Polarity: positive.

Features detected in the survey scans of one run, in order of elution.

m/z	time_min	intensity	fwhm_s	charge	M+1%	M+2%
157.019	0.95	2.3e1	3	-	-	-
112.057	0.95	1.6e1	2	-	-	-
836.134	0.96	3.4e1	4	-	-	-
665.118	0.96	2.7e1	4	-	-	-
364.067	0.96	2.4e1	3	-	-	-
174.080	0.96	2.9e1	2	-	-	-
777.150	0.96	2.2e1	4	-	-	-
433.021	0.98	2.3e1	6	-	-	-
102.059	0.98	1.2e1	4	-	-	-
859.136	0.99	3.2e1	5	-	-	-
210.943	0.99	1.4e1	6	-	-	-
230.999	1.00	1.5e1	3	-	-	-
533.074	1.01	1.6e1	4	-	-	-
321.967	1.01	1.6e1	10	-	-	-
369.948	1.01	4.1e0	4	-	-	-
102.095	1.04	5.1e0	6	-	-	-
394.995	1.07	1.0e1	4	-	-	-
141.962	1.07	2.0e1	8	-	-	-
105.112	1.07	8.1e0	5	-	-	-
130.964	1.07	7.6e0	6	-	-	-
138.059	1.08	9.1e0	3	-	-	-
116.075	1.08	6.2e0	3	-	-	-
205.955	1.09	2.7e1	6	-	-	-
101.025	1.09	8.1e0	8	-	-	-
147.077	1.10	2.2e1	4	-	-	-
163.067	1.11	4.7e0	5	-	-	-
333.972	1.12	2.0e1	4	-	-	-
128.957	1.13	1.7e1	8	-	-	-
460.213	1.13	7.1e0	5	-	-	-
129.022	1.14	1.1e1	6	-	-	-
434.997	1.14	7.9e0	3	-	-	-
643.177	1.14	6.8e0	3	-	-	-
494.929	1.14	5.1e0	5	-	-	-
113.966	1.16	2.5e1	11	-	-	-
277.027	1.16	2.4e1	3	-	-	-
110.012	1.16	4.1e0	4	-	-	-
275.994	1.18	2.5e1	9	-	-	-
116.062	1.18	5.1e0	4	-	-	-
259.966	1.18	1.1e1	6	-	-	-
261.053	1.19	1.4e1	4	1	14	-
433.030	1.19	5.1e0	5	-	-	-
585.921	1.19	2.0e0	4	-	-	-
111.024	1.20	4.1e0	3	-	-	-
128.953	1.21	2.6e1	4	-	-	-
158.964	1.22	2.9e1	8	-	-	-
104.108	1.23	3.0e1	4	-	-	-
407.007	1.24	8.1e0	3	-	-	-
152.060	1.26	2.6e1	3	-	-	-
113.965	1.26	1.8e1	5	-	-	-
119.091	1.26	6.6e0	4	-	-	-
110.006	1.26	2.0e0	4	-	-	-
247.053	1.27	1.3e1	3	-	-	-
281.059	1.28	7.1e0	6	-	-	-
133.061	1.29	1.3e1	9	-	-	-
101.021	1.29	1.3e1	5	-	-	-
202.960	1.29	6.1e0	8	-	-	-
118.950	1.29	4.1e0	4	-	-	-
189.955	1.29	3.0e0	4	-	-	-
189.044	1.30	1.6e1	4	-	-	-
364.068	1.31	3.4e1	3	-	-	-
136.064	1.31	2.3e1	4	-	-	-
250.972	1.31	3.0e0	3	-	-	-
124.041	1.33	2.2e1	4	-	-	-
113.028	1.34	1.5e1	6	-	-	-
143.035	1.34	1.8e1	6	-	-	-
129.028	1.34	6.1e0	4	-	-	-
115.960	1.34	6.1e0	3	-	-	-
193.937	1.35	5.1e0	4	-	-	-
130.968	1.36	2.0e1	19	-	-	-
303.959	1.36	7.8e0	4	-	-	-
564.964	1.36	4.1e0	4	-	-	-
222.063	1.37	1.0e1	5	-	-	-
101.969	1.37	3.0e0	2	-	-	-
322.093	1.38	1.6e1	6	-	-	-
267.948	1.38	4.1e0	4	-	-	-
285.962	1.39	1.3e1	4	-	-	-
112.964	1.39	5.1e0	5	-	-	-
346.981	1.39	3.0e0	4	-	-	-
115.042	1.40	1.0e1	4	-	-	-
117.938	1.40	8.1e0	5	-	-	-
147.083	1.40	8.1e0	4	-	-	-
116.071	1.40	5.3e0	3	-	-	-
131.037	1.40	5.1e0	3	-	-	-
175.031	1.41	1.3e1	4	-	-	-
334.950	1.41	3.0e0	4	-	-	-
325.981	1.41	2.0e0	6	-	-	-
130.050	1.42	1.1e1	5	-	-	-
117.023	1.42	2.0e0	4	-	-	-
145.020	1.43	7.1e0	7	-	-	-
229.032	1.45	3.0e0	3	-	-	-
212.956	1.45	1.1e1	3	-	-	-
299.971	1.46	1.2e1	3	-	-	-
543.063	1.46	3.5e0	2	-	-	-
123.010	1.47	1.7e1	5	-	-	-
428.045	1.47	1.5e1	5	-	-	-
381.089	1.47	7.1e0	4	-	-	-
199.960	1.47	3.0e0	6	-	-	-
148.061	1.48	1.4e1	5	-	-	-
322.591	1.48	1.0e1	2	-	-	-
200.961	1.49	3.0e0	5	-	-	-
439.998	1.50	3.3e1	2	-	-	-
175.026	1.50	2.2e1	3	-	-	-
391.985	1.50	2.0e1	3	-	-	-
406.145	1.50	1.8e1	2	-	-	-
436.991	1.50	1.0e1	2	-	-	-
127.037	1.50	5.1e0	8	-	-	-
263.962	1.51	2.4e1	3	-	-	-
287.989	1.51	2.9e1	4	-	-	-
187.939	1.51	7.1e0	3	-	-	-
130.971	1.52	1.7e1	3	-	-	-
102.095	1.52	7.1e0	3	-	-	-
171.994	1.52	3.0e0	4	-	-	-
185.001	1.53	9.1e0	3	-	-	-
147.080	1.53	8.0e0	3	-	-	-
188.097	1.53	6.1e0	5	-	-	-
104.109	1.54	9.1e0	4	-	-	-
159.970	1.56	4.4e0	8	-	-	-
117.945	1.56	9.1e0	4	-	-	-
259.956	1.56	6.1e0	5	-	-	-
102.015	1.56	5.5e0	3	-	-	-
189.044	1.57	7.1e0	4	-	-	-
156.962	1.57	4.9e0	6	-	-	-
258.895	1.57	4.1e0	3	-	-	-
322.087	1.58	3.1e1	8	-	-	-
130.971	1.60	3.3e1	6	-	-	-
113.967	1.60	2.9e1	20	-	-	-
170.082	1.61	6.1e0	3	-	-	-
206.009	1.61	4.1e0	4	-	-	-
100.508	1.61	3.0e0	3	-	-	-
381.089	1.62	5.1e0	8	-	-	-
163.937	1.62	3.0e0	3	-	-	-
125.056	1.62	3.0e0	4	-	-	-
256.969	1.63	1.6e1	3	-	-	-
405.988	1.64	2.0e0	4	-	-	-
143.962	1.65	1.6e1	4	-	-	-
287.989	1.65	5.8e0	3	-	-	-
166.062	1.67	1.8e1	8	-	-	-
143.036	1.67	8.4e0	4	-	-	-
281.062	1.67	3.0e0	4	-	-	-
124.054	1.67	1.8e1	4	-	-	-
115.044	1.68	5.1e0	4	-	-	-
101.019	1.69	5.1e0	3	-	-	-
128.956	1.70	3.3e1	3	-	-	-
148.064	1.70	8.1e0	5	-	-	-
117.929	1.71	8.1e0	4	-	-	-
131.058	1.71	2.0e0	3	-	-	-
130.049	1.72	1.5e1	4	-	-	-
643.157	1.72	1.4e1	6	-	-	-
102.094	1.72	7.1e0	5	-	-	-
323.088	1.73	1.2e1	3	-	-	-
129.960	1.73	4.1e0	4	-	-	-
144.959	1.73	4.1e0	5	-	-	-
128.952	1.73	3.0e1	5	-	-	-
514.122	1.73	1.3e1	9	-	-	-
101.024	1.73	3.0e0	5	-	-	-
155.001	1.74	7.1e0	4	-	-	-
308.100	1.75	3.0e0	3	-	-	-
143.959	1.77	1.3e1	8	-	-	-
303.892	1.77	3.0e0	4	-	-	-
186.965	1.78	1.9e1	4	-	-	-
142.969	1.78	8.1e0	3	-	-	-
143.963	1.78	1.2e1	10	-	-	-
175.049	1.79	5.1e0	6	-	-	-
110.007	1.79	3.0e0	4	-	-	-
102.091	1.81	7.1e0	4	-	-	-
114.976	1.82	7.5e0	9	-	-	-
281.051	1.82	7.1e0	4	-	-	-
285.923	1.83	2.0e0	4	-	-	-
203.041	1.83	2.0e0	4	-	-	-
130.967	1.84	2.9e1	7	-	-	-
186.956	1.84	1.3e1	5	-	-	-
385.080	1.84	3.0e0	3	-	-	-
107.947	1.84	6.1e0	2	-	-	-
229.162	1.85	3.0e1	3	1	24	-
205.029	1.85	1.1e1	8	-	-	-
219.052	1.85	4.4e0	3	-	-	-
189.043	1.86	6.1e0	4	-	-	-
218.959	1.87	9.1e0	4	-	-	-
130.048	1.88	2.8e1	2	-	-	-
615.152	1.88	1.6e1	2	-	-	-
171.995	1.88	7.1e0	5	-	-	-
172.955	1.88	6.1e0	3	-	-	-
171.941	1.88	2.0e0	5	-	-	-
189.957	1.89	2.9e1	3	-	-	-
298.574	1.89	2.0e1	4	-	-	-
275.554	1.89	1.1e1	4	-	-	-
102.019	1.89	8.7e0	7	-	-	-
281.061	1.89	6.1e0	4	-	-	-
485.121	1.89	1.1e1	4	-	-	-
549.217	1.90	3.0e0	2	-	-	-
524.216	1.91	4.1e0	2	-	-	-
169.018	1.92	1.4e1	5	-	-	-
143.965	1.96	8.3e0	3	-	-	-
275.135	1.96	2.0e0	5	-	-	-
270.109	1.98	3.0e1	3	-	-	-
299.070	1.98	2.0e0	5	-	-	-
112.959	1.99	6.1e0	7	-	-	-
128.955	2.00	3.0e1	11	-	-	-
702.145	2.00	1.1e1	3	-	-	-
143.963	2.01	1.4e1	4	-	-	-
182.971	2.01	9.1e0	3	-	-	-
116.069	2.02	1.8e1	4	-	-	-
322.088	2.02	1.1e1	6	-	-	-
258.885	2.02	3.0e0	4	-	-	-
143.040	2.03	6.1e0	3	-	-	-
116.075	2.06	1.1e1	4	-	-	-
139.989	2.06	3.0e0	5	-	-	-
114.972	2.07	1.6e1	2	-	-	-
129.021	2.07	2.0e0	4	-	-	-
100.509	2.08	6.1e0	5	-	-	-
241.893	2.10	8.1e0	4	-	-	-
297.078	2.10	4.1e0	4	-	-	-
182.091	2.10	3.0e0	3	-	-	-
270.135	2.11	3.0e0	4	-	-	-
246.137	2.11	8.0e0	3	-	-	-
221.093	2.11	7.1e0	3	-	-	-
191.959	2.11	7.1e0	2	-	-	-
159.972	2.11	6.1e0	5	-	-	-
130.012	2.12	9.1e0	3	-	-	-
149.952	2.12	6.1e0	8	-	-	-
139.029	2.13	6.1e0	10	-	-	-
184.972	2.13	3.0e0	4	-	-	-
154.981	2.14	6.1e0	4	-	-	-
275.104	2.14	5.1e0	3	-	-	-
110.016	2.19	6.1e0	4	-	-	-
481.108	2.20	2.0e1	4	-	-	-
568.144	2.21	2.7e1	4	-	-	-
129.967	2.21	3.0e0	4	-	-	-
117.931	2.23	4.1e0	4	-	-	-
102.013	2.24	7.5e0	4	-	-	-
186.963	2.27	2.5e1	7	-	-	-
115.970	2.27	8.8e0	5	-	-	-
114.972	2.27	8.1e0	3	-	-	-
179.075	2.27	5.3e0	3	-	-	-
141.057	2.30	5.1e0	6	-	-	-
463.080	2.30	2.0e0	4	-	-	-
186.958	2.32	3.2e1	5	-	-	-
189.126	2.32	1.1e1	3	-	-	-
375.225	2.32	4.1e0	4	-	-	-
325.109	2.33	5.1e0	5	-	-	-
140.954	2.33	4.1e0	7	-	-	-
102.092	2.33	9.1e0	2	-	-	-
117.949	2.33	8.6e0	3	-	-	-
203.064	2.33	4.1e0	3	-	-	-
112.962	2.35	7.1e0	6	-	-	-
110.018	2.35	4.1e0	3	-	-	-
178.997	2.35	2.0e0	2	-	-	-
139.025	2.37	7.0e0	6	-	-	-
334.156	2.38	6.1e0	4	-	-	-
202.952	2.39	8.1e0	7	-	-	-
332.173	2.40	5.1e0	4	-	-	-
145.937	2.41	1.3e1	9	-	-	-
157.997	2.42	1.1e1	5	-	-	-
143.968	2.43	7.1e0	6	-	-	-
171.996	2.44	4.1e0	4	-	-	-
102.093	2.44	8.1e0	8	-	-	-
116.069	2.44	3.0e0	4	-	-	-
111.022	2.45	1.3e1	7	-	-	-
114.974	2.45	1.2e1	4	-	-	-
142.964	2.47	5.1e0	4	-	-	-
112.020	2.49	7.1e0	5	-	-	-
153.132	2.49	2.0e0	5	-	-	-
158.008	2.50	1.2e1	10	-	-	-
102.018	2.50	8.1e0	6	-	-	-
166.593	2.54	2.0e0	3	-	-	-
117.942	2.55	7.1e0	3	-	-	-
103.056	2.55	1.8e1	3	-	-	-
142.968	2.55	7.1e0	5	-	-	-
131.052	2.56	2.9e1	4	-	-	-
195.133	2.57	6.1e0	3	-	-	-
156.972	2.58	8.1e0	5	-	-	-
112.016	2.58	7.1e0	3	-	-	-
144.993	2.58	3.0e0	2	-	-	-
137.063	2.59	1.7e1	2	-	-	-
115.964	2.59	1.0e1	4	-	-	-
745.395	2.59	5.1e0	4	-	-	-
114.974	2.60	1.2e1	6	-	-	-
156.966	2.61	1.1e1	5	-	-	-
140.958	2.61	5.1e0	5	-	-	-
303.899	2.61	3.4e0	6	-	-	-
111.519	2.61	3.0e0	6	-	-	-
100.509	2.64	1.2e1	3	-	-	-
155.032	2.65	2.1e1	4	-	-	-
143.974	2.65	7.0e0	3	-	-	-
111.023	2.66	1.8e1	9	-	-	-
157.137	2.66	6.1e0	4	-	-	-
137.024	2.66	1.0e1	3	-	-	-
102.038	2.67	3.0e0	6	-	-	-
102.093	2.68	8.1e0	4	-	-	-
258.885	2.68	6.4e0	4	-	-	-
111.519	2.68	3.0e0	6	-	-	-
112.019	2.69	9.1e0	2	-	-	-
194.119	2.69	4.1e0	5	-	-	-
100.511	2.70	7.1e0	4	-	-	-
202.109	2.71	1.6e1	3	-	-	-
169.984	2.72	7.1e0	3	-	-	-
126.962	2.72	5.1e0	4	-	-	-
173.137	2.73	1.2e1	5	-	-	-
112.074	2.73	4.1e0	5	-	-	-
425.231	2.73	3.0e0	3	-	-	-
145.928	2.74	1.0e1	5	-	-	-
290.179	2.74	6.1e0	5	-	-	-
145.939	2.75	1.2e1	5	-	-	-
114.970	2.76	1.1e1	9	-	-	-
331.191	2.76	5.1e0	5	-	-	-
139.026	2.77	5.7e0	7	-	-	-
246.140	2.77	9.1e0	4	-	-	-
126.979	2.77	3.0e0	4	-	-	-
110.021	2.78	8.1e0	7	-	-	-
130.009	2.78	6.1e0	6	-	-	-
404.154	2.78	5.1e0	4	-	-	-
102.013	2.79	8.1e0	4	-	-	-
125.982	2.79	3.0e0	3	-	-	-
102.093	2.80	8.1e0	6	-	-	-
112.963	2.80	8.1e0	4	-	-	-
100.507	2.80	6.1e0	5	-	-	-
186.959	2.82	2.3e1	4	-	-	-
182.964	2.82	5.8e0	4	-	-	-
203.140	2.84	2.9e1	3	-	-	-
140.993	2.84	3.0e0	3	-	-	-
184.993	2.85	4.1e0	5	-	-	-
139.989	2.86	8.1e0	5	-	-	-
156.964	2.86	6.1e0	7	-	-	-
275.896	2.86	3.0e0	6	-	-	-
111.984	2.88	1.6e1	4	-	-	-
165.058	2.88	2.0e0	4	-	-	-
112.963	2.89	9.1e0	4	-	-	-
169.979	2.89	7.1e0	3	-	-	-
236.947	2.89	7.1e0	4	-	-	-
117.931	2.89	6.1e0	3	-	-	-
123.045	2.89	2.0e0	4	-	-	-
229.161	2.91	1.0e1	4	-	-	-
100.514	2.91	9.7e0	4	-	-	-
114.970	2.91	6.9e0	3	-	-	-
142.961	2.92	4.1e0	3	-	-	-
151.946	2.92	2.0e0	5	-	-	-
111.022	2.93	2.3e1	14	-	-	-
135.101	2.93	1.6e1	3	-	-	-
130.009	2.93	7.1e0	5	-	-	-
314.184	2.93	1.3e1	5	-	-	-
388.224	2.93	8.1e0	4	-	-	-
169.986	2.95	9.1e0	5	-	-	-
154.967	2.95	4.1e0	5	-	-	-
115.968	2.96	1.6e1	4	-	-	-
110.015	2.96	7.1e0	3	-	-	-
289.111	2.97	2.0e0	4	-	-	-
462.234	2.99	2.0e0	4	-	-	-
100.510	3.00	9.1e0	4	-	-	-
182.969	3.00	7.6e0	6	-	-	-
143.044	3.00	5.1e0	6	-	-	-
111.986	3.02	1.8e1	4	-	-	-
262.872	3.04	3.0e0	4	-	-	-
102.023	3.04	7.1e0	4	-	-	-
313.908	3.08	4.1e0	7	-	-	-
182.964	3.09	6.6e0	5	-	-	-
124.962	3.10	4.1e0	5	-	-	-
201.018	3.10	2.0e0	3	-	-	-
229.156	3.11	2.0e1	6	-	-	-
126.953	3.12	3.0e0	5	-	-	-
112.020	3.13	9.1e0	4	-	-	-
102.012	3.13	3.0e0	3	-	-	-
145.930	3.14	1.5e1	7	-	-	-
313.908	3.14	4.1e0	7	-	-	-
100.510	3.15	9.1e0	9	-	-	-
126.972	3.15	3.0e0	3	-	-	-
117.936	3.15	1.1e1	4	-	-	-
130.005	3.15	6.5e0	5	-	-	-
139.024	3.15	5.1e0	9	-	-	-
154.995	3.17	1.5e1	5	-	-	-
159.967	3.17	9.1e0	10	-	-	-
112.016	3.17	8.2e0	6	-	-	-
129.042	3.17	3.0e0	8	-	-	-
110.018	3.18	8.1e0	4	-	-	-
112.959	3.18	8.0e0	3	-	-	-
100.008	3.19	3.0e0	6	-	-	-
406.135	3.21	1.9e1	5	-	-	-
185.980	3.21	3.0e0	6	-	-	-
158.009	3.23	1.4e1	7	-	-	-
149.022	3.24	3.0e0	5	-	-	-
130.002	3.25	9.1e0	6	-	-	-
110.024	3.25	8.1e0	3	-	-	-
142.966	3.25	8.1e0	3	-	-	-
154.973	3.25	7.1e0	3	-	-	-
530.246	3.25	3.0e0	4	-	-	-
111.967	3.26	4.8e0	5	-	-	-
562.249	3.26	1.9e1	3	-	-	-
530.302	3.26	3.0e0	5	-	-	-
117.938	3.28	7.1e0	3	-	-	-
114.975	3.29	1.4e1	7	-	-	-
112.962	3.29	8.3e0	5	-	-	-
339.104	3.30	2.5e1	2	-	-	-
342.218	3.30	7.4e0	2	-	-	-
303.894	3.30	6.1e0	5	-	-	-
126.964	3.31	6.1e0	4	-	-	-
261.141	3.33	2.0e1	3	-	-	-
727.229	3.34	7.1e0	3	-	-	-
154.994	3.36	7.3e0	3	-	-	-
114.092	3.37	1.0e1	3	-	-	-
110.015	3.37	6.1e0	6	-	-	-
145.081	3.37	4.2e0	4	-	-	-
